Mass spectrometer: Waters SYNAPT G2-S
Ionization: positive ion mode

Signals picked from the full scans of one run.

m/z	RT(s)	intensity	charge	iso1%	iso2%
117.959	810	9.2e2	-	-	-
384.826	810	7.2e2	-	-	-
471.288	810	5.4e2	-	-	-
220.156	810	5.1e2	-	-	-
785.651	811	6.7e3	-	-	-
787.602	811	2.7e3	1	34	-
151.098	811	2.7e3	-	-	-
209.190	811	2.5e3	-	-	-
747.599	811	1.4e3	-	-	-
140.118	811	1.2e3	-	-	-
175.097	811	1.0e3	-	-	-
206.140	811	7.7e2	-	-	-
730.574	811	7.4e2	-	-	-
383.314	811	7.1e2	-	-	-
771.605	811	6.8e2	-	-	-
417.321	811	6.8e2	-	-	-
816.586	811	6.7e2	-	-	-
339.182	813	6.7e3	1	23	41
177.164	813	4.2e3	-	-	-
323.243	813	4.1e3	1	35	18
149.132	813	3.8e3	-	-	-
163.148	813	3.8e3	-	-	-
463.201	813	3.5e3	-	-	-
135.117	813	3.0e3	-	-	-
380.209	813	3.0e3	-	-	-
191.179	813	2.9e3	-	-	-
337.182	813	2.8e3	1	26	-
631.465	813	2.8e3	-	-	-
195.174	813	2.5e3	-	-	-
787.666	813	2.3e3	-	-	-
364.268	813	2.3e3	-	-	-
609.471	813	2.2e3	-	-	-
553.369	813	2.1e3	-	-	-
121.101	813	2.0e3	-	-	-
529.496	813	1.9e3	-	-	-
677.459	813	1.9e3	1	47	-
126.103	813	1.8e3	-	-	-
723.493	813	1.8e3	-	-	-
138.103	813	1.8e3	-	-	-
167.136	813	1.8e3	-	-	-
